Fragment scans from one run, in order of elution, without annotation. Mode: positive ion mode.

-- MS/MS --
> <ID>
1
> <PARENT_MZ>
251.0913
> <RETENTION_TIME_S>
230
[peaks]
[97.0624, 11];[100.9894, 16]
[134.9849, 11];[136.9271, 11]
[150.0546, 13];[150.0741, 16]
[150.1009, 10];[154.0151, 12]
[161.0285, 16];[162.9282, 12]
[165.0767, 13];[182.9730, 11]
[186.9383, 14];[188.0256, 16]
[191.0655, 17];[192.0636, 11]
[203.0052, 14];[211.1381, 13]
[212.9523, 16];[226.9586, 11]
[230.9516, 13];[232.9278, 13]
[233.1891, 13];[245.1283, 15]
[245.9717, 12];[249.0673, 15]
[249.1144, 22];[251.0901, 100]

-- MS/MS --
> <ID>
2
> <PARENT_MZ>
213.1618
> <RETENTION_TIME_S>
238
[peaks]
[100.0775, 6];[100.9895, 6]
[107.0518, 7];[113.0367, 9]
[114.0356, 8];[124.0764, 9]
[125.9844, 6];[140.1429, 47]
[140.9478, 6];[141.1516, 6]
[149.9620, 7];[154.0744, 12]
[158.9744, 8];[159.0898, 7]
[165.0102, 7];[167.0695, 7]
[168.1393, 17];[174.0634, 9]
[182.9571, 7];[183.0298, 8]
[185.1631, 56];[189.0777, 8]
[193.0045, 6];[203.2010, 8]
[204.9722, 7];[211.0919, 12]
[211.1417, 17];[213.1600, 100]

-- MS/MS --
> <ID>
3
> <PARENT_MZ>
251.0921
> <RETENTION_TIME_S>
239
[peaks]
[100.9915, 9];[102.0462, 6]
[121.0603, 5];[127.9932, 7]
[128.9868, 6];[130.0639, 6]
[138.9443, 6];[160.0552, 6]
[161.0917, 9];[180.9812, 8]
[187.0281, 7];[191.9758, 6]
[194.9404, 6];[199.9262, 7]
[202.0677, 9];[205.0748, 6]
[209.1216, 7];[211.0514, 6]
[218.0591, 7];[219.0211, 8]
[222.9678, 7];[228.0603, 6]
[232.9278, 6];[232.9491, 6]
[236.1187, 7];[241.9246, 7]
[249.1152, 10];[251.0884, 100]

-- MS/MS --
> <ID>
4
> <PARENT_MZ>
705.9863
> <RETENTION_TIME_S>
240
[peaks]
[305.1258, 11];[331.0055, 13]
[351.9507, 13];[395.0602, 10]
[406.9440, 10];[413.0368, 10]
[447.1673, 10];[455.9807, 12]
[485.3276, 14];[502.4879, 11]
[504.9624, 10];[510.1364, 13]
[512.4993, 11];[515.4542, 12]
[517.9966, 9];[538.0165, 12]
[554.3225, 9];[560.1714, 12]
[574.3674, 12];[582.0321, 9]
[601.0655, 15];[601.5096, 10]
[622.0476, 13];[644.0037, 100]
[645.0130, 10];[649.7866, 15]
[689.9849, 12];[705.9819, 27]

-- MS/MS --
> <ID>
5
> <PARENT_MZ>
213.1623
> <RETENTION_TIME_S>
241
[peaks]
[98.0945, 2];[100.0763, 4]
[113.0336, 2];[114.0419, 4]
[114.0904, 6];[140.1432, 19]
[141.1423, 5];[144.1197, 2]
[150.0302, 2];[152.9907, 2]
[167.0103, 2];[167.1544, 3]
[168.1379, 21];[169.1427, 3]
[170.0138, 2];[174.0529, 2]
[183.1510, 3];[185.1647, 27]
[186.1675, 7];[188.0229, 2]
[189.0750, 2];[194.1216, 2]
[194.9387, 2];[195.1405, 2]
[196.1287, 2];[204.0615, 2]
[211.1442, 4];[213.1586, 100]

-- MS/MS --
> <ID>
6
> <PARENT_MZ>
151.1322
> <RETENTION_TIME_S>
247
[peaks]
[91.0508, 3];[93.0711, 4]
[94.0663, 4];[105.0658, 6]
[106.0657, 7];[107.0744, 5]
[109.9832, 6];[110.0479, 6]
[110.9726, 4];[116.9377, 9]
[118.0681, 4];[120.0788, 17]
[121.0846, 6];[122.0543, 4]
[128.9857, 6];[130.0208, 5]
[132.0014, 7];[133.0886, 6]
[134.0954, 59];[134.9488, 8]
[135.1040, 100];[136.1069, 27]
[139.0686, 4];[151.1312, 28]

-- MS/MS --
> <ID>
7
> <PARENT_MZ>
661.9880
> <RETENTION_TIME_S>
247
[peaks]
[120.0857, 16];[218.8591, 13]
[323.9611, 17];[326.1103, 11]
[335.0549, 11];[348.0784, 11]
[385.1666, 12];[386.4605, 17]
[413.2572, 15];[427.0263, 11]
[462.0736, 14];[469.8104, 12]
[477.9899, 12];[487.0785, 12]
[503.0411, 12];[506.4391, 17]
[561.9155, 13];[574.1194, 14]
[590.9789, 10];[597.9030, 13]
[602.0205, 21];[622.0325, 11]
[625.0269, 17];[640.9792, 19]
[641.0145, 13];[641.5024, 14]
[647.8348, 12];[659.9775, 100]

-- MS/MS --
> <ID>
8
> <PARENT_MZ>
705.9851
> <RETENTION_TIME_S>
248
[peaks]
[271.9823, 9];[349.0334, 8]
[350.0194, 9];[352.9409, 11]
[373.0847, 7];[384.9129, 9]
[403.1587, 8];[436.0348, 7]
[469.3233, 7];[479.8534, 9]
[481.4816, 10];[488.7975, 8]
[498.5121, 7];[541.0583, 7]
[549.1105, 8];[560.0208, 7]
[566.0133, 7];[582.0530, 11]
[602.0197, 9];[603.0433, 7]
[636.2620, 9];[644.0084, 100]
[645.0140, 13];[646.0280, 17]
[666.6511, 9];[667.6020, 7]
[704.3937, 8];[705.9844, 14]

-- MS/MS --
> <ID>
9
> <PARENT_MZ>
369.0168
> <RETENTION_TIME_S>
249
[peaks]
[128.9971, 26];[182.9894, 30]
[212.0298, 26];[212.9552, 27]
[214.0958, 28];[216.0302, 27]
[223.1551, 32];[232.9230, 29]
[235.0863, 28];[261.0661, 27]
[270.9758, 33];[271.9230, 30]
[277.0138, 29];[307.9901, 29]
[311.1064, 30];[315.8880, 34]
[319.0937, 49];[326.1104, 30]
[330.9921, 37];[338.0013, 30]
[340.0974, 28];[344.7966, 32]
[348.0191, 36];[349.0039, 100]
[355.9495, 27];[356.8327, 29]
[358.0036, 29]

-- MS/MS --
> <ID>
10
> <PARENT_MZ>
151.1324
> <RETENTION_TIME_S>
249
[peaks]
[90.9749, 4];[93.0711, 4]
[94.0625, 3];[107.0724, 3]
[117.0712, 2];[120.0818, 9]
[132.0064, 3];[132.0232, 5]
[134.0478, 2];[134.0946, 20]
[135.0311, 5];[135.1035, 100]
[136.1074, 6];[137.0529, 4]
[147.1531, 2];[149.0227, 3]
[151.1308, 18]

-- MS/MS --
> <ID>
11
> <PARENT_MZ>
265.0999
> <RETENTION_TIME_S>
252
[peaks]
[142.9990, 9];[152.0824, 11]
[165.9036, 8];[167.0596, 37]
[171.0128, 10];[198.9538, 11]
[202.0168, 10];[205.0791, 11]
[206.0831, 100];[207.0903, 60]
[208.1012, 12];[216.0272, 8]
[219.0912, 25];[220.0119, 9]
[221.1054, 9];[226.9886, 10]
[227.1716, 9];[227.2406, 12]
[232.9399, 10];[235.0869, 17]
[239.0360, 8];[242.9410, 11]
[246.0810, 9];[247.0868, 31]
[248.0925, 8];[249.0952, 10]
[255.0526, 11];[263.1272, 9]

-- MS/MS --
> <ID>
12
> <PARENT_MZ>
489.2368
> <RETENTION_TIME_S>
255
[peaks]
[136.0759, 100];[140.0679, 22]
[169.1301, 60];[170.0849, 19]
[173.9663, 25];[183.0379, 20]
[197.1280, 36];[201.1325, 20]
[220.0946, 22];[233.1214, 20]
[257.0908, 22];[261.1192, 34]
[275.8590, 19];[289.1411, 22]
[294.1165, 20];[306.1244, 24]
[318.7028, 27];[327.1713, 21]
[344.1797, 26];[360.1897, 20]
[394.8744, 21];[405.1765, 20]
[419.1628, 21];[428.1870, 21]
[441.9935, 19];[443.4675, 22]
[461.9412, 19];[487.5663, 25]

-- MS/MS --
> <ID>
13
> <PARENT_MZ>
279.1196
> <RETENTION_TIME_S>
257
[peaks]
[118.0618, 11];[130.0620, 13]
[131.0509, 8];[131.0874, 9]
[142.0701, 8];[147.0542, 9]
[149.0264, 14];[149.9109, 8]
[151.0535, 7];[158.0499, 7]
[165.0896, 10];[168.0816, 15]
[175.0851, 10];[186.0932, 16]
[203.1169, 19];[204.1460, 7]
[229.9879, 7];[231.1127, 100]
[232.1157, 27];[233.1195, 8]
[235.9630, 7];[236.0058, 8]
[237.8898, 7];[238.0802, 7]
[255.1385, 7];[265.0428, 8]
[266.7856, 8];[277.1862, 10]

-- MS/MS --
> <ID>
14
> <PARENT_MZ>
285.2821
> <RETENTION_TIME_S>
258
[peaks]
[97.0997, 5];[102.0463, 7]
[105.0719, 5];[109.1022, 6]
[112.0529, 5];[115.0452, 5]
[123.0568, 6];[129.0559, 7]
[130.0652, 100];[131.0669, 12]
[131.0873, 5];[132.0824, 5]
[139.0241, 5];[143.0633, 6]
[148.0526, 6];[149.0106, 6]
[149.1297, 6];[157.0975, 5]
[159.0949, 6];[166.9409, 6]
[173.0881, 6];[182.0941, 7]
[187.0854, 5];[238.0719, 7]
[242.1384, 5];[243.0889, 6]
[262.9378, 5];[266.1230, 6]

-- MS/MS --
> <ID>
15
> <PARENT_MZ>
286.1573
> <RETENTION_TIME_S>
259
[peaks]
[116.0785, 10];[130.0654, 100]
[131.0663, 25];[139.1109, 12]
[152.9944, 11];[156.0446, 9]
[159.0924, 14];[159.1325, 10]
[161.1044, 12];[165.0512, 10]
[165.0972, 12];[173.0070, 12]
[190.0670, 12];[191.1743, 10]
[198.0566, 11];[198.0874, 10]
[205.0407, 9];[210.9300, 12]
[220.0769, 13];[220.1979, 10]
[225.2261, 13];[237.0862, 9]
[243.1099, 11];[243.9472, 11]
[258.1609, 10];[265.1173, 12]
[268.1981, 10];[269.0788, 13]

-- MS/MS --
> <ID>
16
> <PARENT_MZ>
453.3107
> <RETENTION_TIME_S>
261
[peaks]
[118.9283, 11];[154.1594, 16]
[158.0398, 10];[172.0920, 10]
[195.1486, 22];[196.1416, 11]
[196.9714, 10];[211.1808, 35]
[212.1866, 10];[215.1404, 31]
[216.1443, 11];[223.1492, 9]
[235.8712, 11];[239.1799, 15]
[279.1578, 10];[283.3264, 9]
[316.1149, 10];[323.2298, 11]
[340.2216, 9];[359.2501, 13]
[377.2673, 11];[383.9882, 11]
[384.9482, 11];[396.1728, 9]
[407.3096, 10];[409.9567, 10]
[410.2429, 13];[453.3039, 100]

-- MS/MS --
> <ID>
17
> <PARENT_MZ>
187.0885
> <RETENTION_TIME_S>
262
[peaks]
[100.9295, 7];[116.9735, 9]
[119.0498, 8];[119.0738, 7]
[120.0464, 7];[120.0814, 10]
[125.0585, 9];[126.9484, 8]
[127.0920, 8];[142.0677, 9]
[143.0562, 9];[144.0816, 8]
[145.1034, 14];[146.0086, 8]
[146.0760, 8];[146.9929, 8]
[149.1204, 8];[152.0629, 8]
[152.1119, 11];[156.0588, 10]
[159.0899, 7];[160.0754, 7]
[162.1696, 7];[164.0811, 8]
[165.0410, 7];[167.1184, 9]
[171.1038, 14];[187.0859, 100]

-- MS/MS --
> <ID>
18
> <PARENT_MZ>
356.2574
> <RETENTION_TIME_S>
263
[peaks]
[95.0844, 5];[126.1357, 6]
[149.0106, 5];[154.1586, 40]
[166.0857, 4];[177.9685, 5]
[190.0450, 4];[193.0721, 5]
[197.1640, 20];[199.1027, 5]
[211.1785, 8];[212.1846, 8]
[239.1759, 18];[240.1851, 5]
[243.1695, 73];[243.2110, 5]
[244.1704, 8];[245.0768, 5]
[245.1808, 5];[257.1834, 5]
[267.1565, 5];[295.1243, 5]
[297.0214, 5];[313.2021, 8]
[323.1486, 5];[327.0599, 6]
[338.1516, 5];[356.2531, 100]

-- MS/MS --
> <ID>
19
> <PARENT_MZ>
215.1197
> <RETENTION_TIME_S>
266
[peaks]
[95.0592, 13];[104.9842, 10]
[121.0765, 22];[125.9882, 10]
[135.0104, 15];[138.0871, 11]
[152.0039, 10];[158.0573, 12]
[160.0628, 12];[167.0412, 16]
[167.0746, 10];[168.0820, 11]
[170.0720, 11];[172.1024, 11]
[174.7915, 11];[174.9928, 12]
[175.1259, 11];[181.0910, 11]
[183.0110, 13];[183.0675, 12]
[190.0011, 11];[191.0175, 12]
[193.0030, 11];[196.1622, 12]
[197.9782, 10];[199.0873, 11]
[200.0905, 17];[215.1194, 100]

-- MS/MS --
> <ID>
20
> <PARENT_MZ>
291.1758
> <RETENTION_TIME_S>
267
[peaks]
[102.0603, 10];[105.0724, 13]
[106.9777, 9];[130.0617, 11]
[132.0819, 14];[144.9644, 9]
[145.1058, 10];[146.0928, 9]
[160.0754, 10];[166.1293, 10]
[168.0949, 10];[172.0293, 11]
[173.0515, 11];[174.0530, 9]
[178.0860, 100];[179.0847, 8]
[191.0559, 13];[191.9400, 14]
[192.9809, 10];[194.9396, 10]
[198.0818, 10];[210.0898, 11]
[213.0947, 10];[213.1164, 8]
[227.9402, 10];[248.0267, 10]
[249.0966, 12];[276.1666, 9]

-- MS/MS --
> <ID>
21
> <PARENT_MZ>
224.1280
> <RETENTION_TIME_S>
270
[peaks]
[97.9862, 9];[101.9485, 18]
[114.9555, 8];[129.0717, 11]
[134.9387, 10];[135.0844, 9]
[139.9620, 10];[142.9776, 12]
[143.9335, 9];[145.0171, 10]
[149.0203, 10];[157.0581, 8]
[158.0773, 12];[160.9856, 10]
[162.9714, 9];[164.0071, 10]
[174.9547, 9];[178.9495, 9]
[179.9520, 10];[180.2030, 9]
[182.1478, 9];[184.9834, 11]
[189.0695, 14];[192.0889, 10]
[193.0417, 9];[194.0440, 9]
[208.0926, 9];[224.1253, 100]

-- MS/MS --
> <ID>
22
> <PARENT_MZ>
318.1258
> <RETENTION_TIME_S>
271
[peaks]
[118.0834, 87];[121.1020, 81]
[130.0639, 69];[132.1032, 88]
[134.0639, 70];[150.0595, 76]
[158.0573, 73];[160.0023, 71]
[175.0969, 92];[183.0837, 88]
[190.0724, 66];[197.0915, 99]
[201.1777, 77];[215.0543, 66]
[219.0477, 71];[232.0966, 65]
[234.9033, 65];[243.1335, 69]
[244.7249, 83];[245.0862, 100]
[252.8991, 70];[263.2411, 65]
[267.1074, 72];[270.1572, 74]
[274.1297, 64];[277.1279, 69]
[294.1282, 83];[306.0339, 65]

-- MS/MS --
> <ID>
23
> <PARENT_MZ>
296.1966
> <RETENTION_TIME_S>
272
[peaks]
[99.9502, 7];[109.1001, 10]
[117.0668, 12];[158.9293, 11]
[171.1222, 11];[175.0706, 9]
[181.0762, 16];[185.0331, 7]
[199.0854, 17];[207.1435, 9]
[209.9139, 9];[236.1599, 100]
[236.9483, 9];[237.1643, 16]
[238.1638, 11];[239.2391, 14]
[245.0457, 10];[246.9967, 9]
[255.1862, 12];[257.2517, 31]
[265.1432, 12];[274.0375, 7]
[275.2447, 9];[275.2678, 8]
[276.9841, 12];[278.9816, 9]
[286.9019, 8];[294.1815, 10]

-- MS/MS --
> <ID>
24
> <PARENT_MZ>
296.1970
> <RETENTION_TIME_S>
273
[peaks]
[112.0782, 10];[116.0721, 8]
[131.1101, 10];[161.0993, 7]
[165.0972, 7];[165.9909, 7]
[168.0691, 11];[170.0305, 8]
[199.0872, 9];[209.0210, 9]
[211.9922, 7];[216.8823, 8]
[221.0878, 11];[227.0877, 9]
[236.1621, 100];[237.1629, 11]
[238.1678, 10];[239.2331, 8]
[250.9282, 7];[257.0941, 9]
[257.1388, 8];[257.2469, 18]
[274.1331, 8];[276.1104, 7]
[277.0073, 10];[277.1332, 9]
[287.1143, 7];[296.1941, 9]

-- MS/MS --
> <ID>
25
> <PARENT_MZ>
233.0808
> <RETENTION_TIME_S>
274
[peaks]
[118.9373, 8];[128.9881, 9]
[131.0076, 10];[138.9843, 8]
[146.0636, 10];[155.0100, 10]
[157.0735, 8];[157.1080, 13]
[158.0749, 8];[159.8917, 10]
[161.9568, 9];[164.9976, 11]
[166.9410, 9];[169.0718, 9]
[189.0970, 8];[190.0369, 10]
[191.0258, 8];[193.9914, 9]
[198.1351, 12];[202.1019, 11]
[206.0836, 11];[207.0920, 16]
[208.9779, 12];[215.0574, 10]
[217.0964, 14];[218.0945, 8]
[223.0482, 11];[233.0785, 100]

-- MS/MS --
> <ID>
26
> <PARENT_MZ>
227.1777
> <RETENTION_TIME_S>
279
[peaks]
[95.0874, 3];[98.0979, 3]
[109.0960, 3];[113.0559, 3]
[113.9644, 3];[114.0898, 10]
[138.0170, 3];[142.9824, 3]
[154.1578, 25];[156.0223, 3]
[166.1140, 4];[171.1134, 3]
[175.0522, 4];[177.0432, 3]
[180.0588, 3];[182.0790, 3]
[182.1547, 28];[185.0277, 3]
[187.0636, 3];[188.0503, 6]
[196.0257, 3];[196.0814, 3]
[198.0650, 3];[199.0971, 3]
[199.1802, 17];[219.9352, 3]
[220.0327, 3];[227.1749, 100]

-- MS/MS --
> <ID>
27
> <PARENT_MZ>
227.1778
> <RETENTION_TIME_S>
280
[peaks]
[98.0965, 36];[101.9493, 87]
[110.9769, 34];[113.9612, 39]
[114.0919, 66];[117.9752, 31]
[119.9178, 37];[123.0413, 33]
[127.1121, 41];[128.0517, 34]
[145.1010, 32];[145.9292, 46]
[146.9972, 38];[154.1615, 85]
[163.9052, 37];[166.1062, 40]
[182.0830, 96];[182.1529, 100]
[183.0433, 45];[183.0915, 32]
[186.9520, 34];[186.9737, 37]
[197.0971, 36];[199.1833, 93]
[201.0112, 33];[206.1107, 35]
[207.0489, 38];[218.0562, 36]

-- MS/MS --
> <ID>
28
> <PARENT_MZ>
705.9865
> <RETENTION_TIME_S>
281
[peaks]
[184.0706, 10];[308.9933, 11]
[327.1679, 17];[352.9820, 11]
[365.9158, 13];[372.9771, 7]
[388.4585, 12];[405.1691, 12]
[430.9424, 16];[432.5137, 9]
[448.5109, 15];[451.1321, 8]
[483.0594, 9];[488.1202, 10]
[510.9684, 9];[538.0167, 8]
[572.4328, 12];[578.8550, 8]
[582.0201, 8];[602.0076, 11]
[617.5417, 10];[622.0313, 9]
[630.5072, 11];[644.0095, 100]
[645.0090, 30];[646.0080, 12]
[702.9208, 8];[705.9926, 10]

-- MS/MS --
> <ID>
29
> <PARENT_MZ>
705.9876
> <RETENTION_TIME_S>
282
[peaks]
[222.9025, 10];[231.0939, 6]
[253.0067, 8];[333.9449, 7]
[345.1219, 11];[346.9989, 11]
[351.0516, 9];[380.8397, 8]
[402.9233, 11];[402.9513, 7]
[431.0916, 9];[445.1371, 6]
[450.1224, 9];[452.5197, 8]
[474.0345, 7];[485.0122, 7]
[552.0525, 7];[568.2598, 10]
[590.8486, 7];[608.3184, 8]
[610.9571, 9];[622.0239, 10]
[626.7947, 10];[644.0101, 100]
[645.0031, 10];[646.0096, 8]
[672.5580, 12];[680.6075, 7]

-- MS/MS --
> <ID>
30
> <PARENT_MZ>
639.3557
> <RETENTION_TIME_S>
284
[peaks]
[132.0779, 39];[133.0887, 39]
[167.0798, 39];[195.0683, 48]
[199.8841, 49];[201.1434, 100]
[202.1358, 74];[229.1326, 73]
[230.1389, 44];[257.1339, 85]
[289.9437, 49];[314.1044, 56]
[320.9665, 42];[335.1608, 47]
[384.9755, 47];[388.9491, 44]
[398.8709, 48];[405.7607, 54]
[425.4570, 46];[445.0952, 50]
[477.1421, 48];[478.0206, 44]
[485.9726, 44];[502.0822, 41]
[525.1281, 42];[562.0007, 39]
[579.9473, 44];[604.9118, 42]

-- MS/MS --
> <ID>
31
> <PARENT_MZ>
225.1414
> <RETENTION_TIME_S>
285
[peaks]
[101.9520, 54];[111.0545, 68]
[123.9437, 42];[132.9762, 59]
[133.1002, 44];[134.0732, 46]
[141.9372, 52];[145.0219, 62]
[154.0671, 58];[155.9800, 50]
[158.9594, 59];[160.9882, 66]
[162.1138, 65];[162.9918, 51]
[163.9383, 43];[167.0335, 48]
[170.0954, 62];[171.9771, 47]
[181.9008, 41];[181.9574, 51]
[182.1541, 100];[183.9896, 39]
[184.9465, 63];[198.1883, 41]
[199.1792, 56];[203.1103, 63]
[207.0518, 69];[225.1391, 48]

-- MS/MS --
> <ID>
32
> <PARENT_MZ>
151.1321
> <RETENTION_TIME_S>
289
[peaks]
[100.9534, 3];[105.0637, 4]
[106.0616, 3];[107.0744, 4]
[109.0605, 3];[110.9747, 3]
[111.0188, 4];[116.0291, 4]
[117.0711, 3];[120.0806, 16]
[121.0856, 4];[122.0213, 4]
[125.0806, 4];[128.0202, 3]
[132.0149, 4];[132.9027, 3]
[134.0965, 18];[135.1037, 100]
[136.1053, 16];[136.9298, 2]
[138.0075, 2];[148.1179, 6]
[151.1305, 14]

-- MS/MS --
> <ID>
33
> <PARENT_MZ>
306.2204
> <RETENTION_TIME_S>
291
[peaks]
[95.0611, 8];[100.9934, 7]
[107.0561, 7];[109.0730, 8]
[120.0715, 7];[132.0803, 11]
[134.0777, 10];[135.0532, 12]
[162.0293, 11];[162.0833, 9]
[162.1152, 8];[165.1405, 7]
[173.0644, 8];[179.0000, 8]
[187.0280, 8];[216.1734, 8]
[217.0844, 8];[239.0943, 8]
[261.1277, 9];[261.1946, 19]
[262.1996, 10];[271.1815, 15]
[287.0061, 9];[288.2069, 14]
[289.1898, 69];[290.1899, 8]
[301.9634, 10];[306.2178, 100]

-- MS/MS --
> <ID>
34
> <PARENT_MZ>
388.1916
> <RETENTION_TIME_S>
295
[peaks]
[130.0658, 22];[138.0893, 12]
[143.0751, 11];[156.0808, 28]
[160.9224, 10];[170.0589, 10]
[181.0508, 12];[183.0915, 27]
[183.1240, 11];[184.0746, 100]
[185.0839, 21];[186.0767, 10]
[188.0692, 21];[191.0668, 12]
[213.1207, 12];[229.0139, 14]
[229.0970, 46];[230.1024, 11]
[241.0668, 10];[243.1581, 11]
[251.1171, 10];[282.0680, 11]
[312.0723, 10];[314.9371, 11]
[315.1722, 20];[333.2141, 10]
[338.9860, 11];[371.1672, 11]

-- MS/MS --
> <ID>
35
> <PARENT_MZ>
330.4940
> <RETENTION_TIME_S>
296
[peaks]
[105.0678, 12];[109.1021, 20]
[111.9475, 12];[119.0606, 13]
[144.0862, 13];[170.0563, 12]
[182.0859, 13];[182.1879, 25]
[193.1716, 12];[201.1324, 14]
[204.9892, 13];[210.1851, 100]
[211.1866, 16];[221.0491, 14]
[227.2117, 65];[228.2132, 30]
[232.9274, 12];[240.0645, 18]
[248.8955, 12];[267.1267, 14]
[270.2112, 27];[271.1097, 13]
[271.2174, 20];[272.2200, 13]
[286.1638, 12];[296.1301, 12]
[304.9449, 12];[310.9833, 15]

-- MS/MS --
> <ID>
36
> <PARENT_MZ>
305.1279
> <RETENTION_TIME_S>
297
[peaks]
[108.0548, 8];[112.0402, 9]
[113.1066, 8];[118.0400, 10]
[134.9825, 7];[135.0612, 9]
[136.0744, 23];[141.1038, 8]
[146.0929, 8];[174.0921, 8]
[179.1012, 9];[184.9491, 8]
[202.0253, 8];[217.1067, 23]
[220.1565, 13];[225.9493, 11]
[226.9016, 8];[240.0832, 10]
[255.1924, 8];[257.0925, 13]
[261.1110, 8];[261.1853, 9]
[263.1152, 25];[263.1635, 8]
[271.1852, 9];[286.9016, 9]
[303.1280, 9];[305.1237, 100]

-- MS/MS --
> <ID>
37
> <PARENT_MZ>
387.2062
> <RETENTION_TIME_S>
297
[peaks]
[78.0615, 11];[141.0258, 9]
[144.0838, 9];[161.0335, 9]
[168.0819, 12];[177.0616, 10]
[183.0930, 43];[184.0752, 50]
[185.0790, 15];[188.0669, 20]
[194.0660, 9];[229.0976, 100]
[230.0992, 12];[233.1313, 9]
[249.9233, 10];[252.1178, 9]
[296.0891, 10];[300.1196, 9]
[307.1429, 9];[314.1831, 12]
[320.0221, 9];[337.9170, 9]
[342.0304, 9];[345.1157, 10]
[349.0110, 10];[361.2367, 9]
[375.1594, 12];[382.1338, 9]

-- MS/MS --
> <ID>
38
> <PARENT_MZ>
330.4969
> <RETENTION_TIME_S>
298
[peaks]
[129.1010, 21];[159.9595, 19]
[163.1441, 15];[170.1160, 14]
[177.1278, 14];[187.1070, 19]
[191.9675, 19];[209.0381, 15]
[210.1832, 100];[211.1849, 16]
[212.9871, 18];[213.0539, 15]
[213.9961, 14];[227.2110, 39]
[228.2151, 13];[250.0743, 26]
[265.0897, 16];[267.8884, 15]
[270.2157, 21];[276.2094, 15]
[286.1033, 18];[291.1172, 15]
[301.1203, 20];[307.6687, 20]
[311.1703, 15];[313.1842, 18]
[317.0137, 16];[320.1147, 21]

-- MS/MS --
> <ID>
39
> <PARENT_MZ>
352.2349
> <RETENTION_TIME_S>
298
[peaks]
[107.0847, 9];[120.9771, 8]
[201.1298, 11];[203.9165, 10]
[212.9145, 8];[215.0834, 9]
[223.1282, 11];[225.9703, 10]
[226.1019, 11];[236.0820, 9]
[262.9473, 9];[265.0491, 11]
[269.1277, 10];[270.9755, 10]
[282.9109, 9];[292.0280, 9]
[292.1998, 48];[299.1000, 10]
[313.9596, 9];[314.0866, 9]
[317.9996, 9];[329.9562, 10]
[330.9765, 10];[333.8357, 12]
[346.2430, 9];[350.1571, 13]
[350.2292, 11];[352.2325, 100]

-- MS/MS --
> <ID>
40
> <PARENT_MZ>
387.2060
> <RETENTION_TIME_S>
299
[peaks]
[146.0564, 13];[156.0836, 13]
[167.1183, 13];[172.0501, 15]
[183.0924, 48];[183.9787, 13]
[184.0748, 78];[186.0876, 13]
[188.0611, 14];[191.1082, 14]
[194.0605, 13];[202.9457, 15]
[207.0867, 14];[218.1325, 14]
[229.0951, 100];[230.1025, 14]
[250.0523, 14];[254.1031, 15]
[264.0489, 13];[270.1865, 15]
[286.9758, 14];[288.0861, 14]
[309.1682, 13];[344.6524, 13]
[368.1118, 14];[385.1198, 13]
[385.2252, 27];[387.2096, 37]

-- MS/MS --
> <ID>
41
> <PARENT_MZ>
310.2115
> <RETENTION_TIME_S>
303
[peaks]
[107.0477, 11];[121.0844, 11]
[124.0102, 13];[174.0477, 17]
[177.9579, 15];[179.9119, 11]
[187.0527, 12];[195.1042, 14]
[206.0735, 11];[208.0869, 14]
[212.0530, 12];[236.8748, 12]
[237.2054, 11];[240.0648, 10]
[249.2034, 11];[250.1783, 100]
[251.0416, 15];[251.1797, 31]
[252.1022, 13];[255.1072, 12]
[265.1017, 10];[268.1003, 11]
[273.1487, 13];[276.9807, 11]
[288.1335, 14];[290.1707, 15]
[293.1787, 11];[310.2114, 21]

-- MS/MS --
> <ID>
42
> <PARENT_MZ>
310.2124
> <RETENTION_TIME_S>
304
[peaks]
[109.9874, 3];[120.0813, 3]
[123.0082, 3];[135.0797, 3]
[171.1117, 3];[178.0481, 3]
[198.9426, 3];[206.0935, 3]
[212.0587, 4];[221.1853, 3]
[229.0773, 3];[233.0766, 3]
[245.0518, 4];[249.2034, 3]
[250.1771, 100];[251.1819, 13]
[254.0682, 3];[255.0875, 4]
[265.1010, 4];[269.0885, 4]
[269.9347, 3];[271.0869, 3]
[272.0840, 3];[279.0180, 3]
[290.1130, 3];[290.1436, 3]
[292.2117, 3];[310.2092, 11]

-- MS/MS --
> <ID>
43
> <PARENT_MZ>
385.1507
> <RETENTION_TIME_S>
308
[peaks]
[150.0473, 7];[158.9267, 7]
[195.0627, 12];[209.0755, 8]
[213.0754, 10];[216.0799, 8]
[229.0923, 6];[252.9908, 7]
[260.8988, 6];[260.9503, 7]
[271.1557, 10];[279.2209, 7]
[281.0963, 11];[292.0994, 7]
[299.1105, 11];[309.0107, 7]
[319.1078, 8];[326.1822, 8]
[330.8896, 8];[343.0066, 7]
[355.1764, 8];[359.2462, 6]
[361.0192, 7];[366.0984, 8]
[367.1693, 7];[376.1778, 7]
[383.1733, 8];[385.1460, 100]

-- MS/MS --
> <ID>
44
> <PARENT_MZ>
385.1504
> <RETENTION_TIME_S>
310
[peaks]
[186.0116, 12];[189.9846, 12]
[191.9731, 11];[213.0640, 23]
[213.1498, 12];[242.9721, 13]
[273.0829, 14];[277.9785, 11]
[281.1003, 16];[282.0982, 11]
[285.1414, 17];[298.9417, 12]
[306.0721, 13];[308.8743, 12]
[310.0857, 16];[321.0091, 12]
[323.0083, 13];[327.1606, 14]
[331.2195, 12];[341.0228, 12]
[342.0416, 12];[346.0949, 13]
[350.0343, 12];[351.0403, 14]
[355.1802, 12];[358.0891, 12]
[362.0203, 16];[385.1475, 100]

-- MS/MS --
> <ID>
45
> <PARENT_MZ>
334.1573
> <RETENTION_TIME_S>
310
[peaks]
[103.0539, 15];[117.0626, 13]
[130.0657, 100];[131.0696, 13]
[133.1001, 11];[151.0876, 11]
[167.9555, 12];[175.0806, 13]
[194.9182, 12];[203.0797, 12]
[204.8953, 11];[206.1421, 12]
[226.0751, 14];[227.8467, 10]
[230.0452, 15];[233.1131, 11]
[242.0175, 12];[253.1491, 11]
[270.2291, 12];[274.9012, 11]
[288.1436, 13];[310.0191, 13]
[319.1897, 10];[330.9295, 11]
[331.2100, 12];[332.1180, 16]
[332.2034, 11];[334.1523, 21]

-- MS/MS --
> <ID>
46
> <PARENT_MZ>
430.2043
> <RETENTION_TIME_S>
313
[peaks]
[98.9875, 15];[118.0834, 13]
[126.0597, 11];[138.0543, 12]
[174.0580, 57];[181.0536, 16]
[183.0918, 14];[183.1349, 14]
[223.0867, 19];[229.1528, 100]
[230.1589, 21];[238.9099, 14]
[254.0905, 14];[255.1544, 11]
[271.1075, 12];[285.1213, 15]
[299.1041, 43];[300.1114, 24]
[301.1032, 22];[329.0244, 14]
[331.0346, 12];[347.0880, 17]
[384.1978, 12];[385.2079, 15]
[388.9922, 17];[391.2195, 12]
[419.0284, 14];[428.1815, 23]

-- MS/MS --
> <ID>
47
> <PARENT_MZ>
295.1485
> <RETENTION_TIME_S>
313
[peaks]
[113.0344, 23];[119.0672, 11]
[120.0806, 100];[122.0895, 11]
[130.0633, 18];[131.0600, 12]
[137.1066, 13];[155.1832, 11]
[159.0597, 11];[164.9975, 11]
[174.1081, 12];[190.9350, 12]
[201.1607, 15];[204.0871, 11]
[218.1591, 11];[219.1361, 11]
[222.1309, 29];[229.0834, 11]
[237.9296, 11];[239.2392, 21]
[248.9208, 12];[250.1270, 13]
[251.0952, 11];[253.1064, 12]
[255.0240, 15];[267.1441, 35]
[268.1543, 13];[278.1820, 11]

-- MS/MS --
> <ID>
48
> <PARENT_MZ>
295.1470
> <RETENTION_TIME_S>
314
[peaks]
[93.0730, 17];[113.0329, 19]
[120.0809, 100];[121.0822, 45]
[130.0691, 28];[131.0684, 18]
[146.1000, 12];[147.1193, 13]
[158.0547, 13];[166.0883, 15]
[168.9293, 12];[188.0720, 12]
[198.0397, 14];[203.0620, 13]
[203.0847, 15];[204.0942, 16]
[219.1154, 15];[220.1093, 14]
[222.1285, 30];[229.1345, 16]
[249.0338, 15];[250.1248, 25]
[254.8714, 13];[257.2429, 13]
[267.1467, 74];[271.0935, 13]
[272.1037, 13];[293.0901, 13]

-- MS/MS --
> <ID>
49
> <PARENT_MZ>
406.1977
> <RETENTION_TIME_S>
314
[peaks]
[139.0898, 9];[156.0893, 8]
[163.0273, 7];[177.9818, 9]
[207.0832, 7];[210.0679, 9]
[224.9036, 7];[233.1162, 8]
[244.0932, 8];[249.0840, 7]
[286.0461, 10];[292.1335, 7]
[297.2238, 8];[298.9417, 9]
[306.1035, 8];[307.1272, 22]
[308.1612, 8];[312.0654, 7]
[333.2360, 6];[339.9102, 10]
[340.0569, 8];[359.2473, 12]
[362.2626, 7];[366.9786, 9]
[374.2042, 7];[389.1373, 8]
[397.1516, 8];[406.1933, 100]

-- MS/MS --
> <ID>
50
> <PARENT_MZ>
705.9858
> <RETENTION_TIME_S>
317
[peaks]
[248.9082, 11];[313.1563, 9]
[315.0327, 10];[315.1386, 8]
[330.0865, 10];[357.1371, 9]
[370.9697, 10];[380.1331, 8]
[414.3039, 9];[437.4739, 11]
[451.9864, 9];[485.1393, 8]
[508.2908, 8];[540.0127, 8]
[545.0562, 8];[574.1578, 8]
[596.0652, 12];[612.5667, 10]
[622.0207, 9];[623.1827, 8]
[635.4140, 8];[644.0070, 100]
[644.9954, 20];[645.0099, 17]
[685.9866, 9];[689.2640, 12]
[689.8754, 8];[705.9778, 35]

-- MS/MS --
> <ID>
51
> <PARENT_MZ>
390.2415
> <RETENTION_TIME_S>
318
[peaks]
[105.0658, 10];[117.0713, 14]
[130.0619, 14];[132.0783, 19]
[133.0795, 9];[134.0939, 9]
[156.0844, 9];[169.0225, 9]
[182.0565, 11];[183.0923, 12]
[184.0740, 46];[185.0810, 13]
[188.1426, 45];[229.0951, 24]
[231.1538, 13];[245.1659, 21]
[254.0652, 9];[273.1566, 24]
[277.1542, 42];[278.1535, 19]
[299.9854, 10];[316.1764, 8]
[349.0016, 16];[354.2095, 9]
[360.0044, 9];[369.1092, 9]
[388.1927, 17];[390.2381, 100]

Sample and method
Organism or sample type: Actinomyces naeslundii
Instrument: maXis
Study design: Oral bacterial isolate Actinomyces naeslundii was grown anaerobically in SHI medium and sampled at several time points to profile secreted peptidic small molecules by LC-MS/MS. The design compares extracts at different growth times, with two replicates each.
Medium: SHI medium
Material: bacterial culture extract
Project: Actinomyces naeslundi oral isolate
Repository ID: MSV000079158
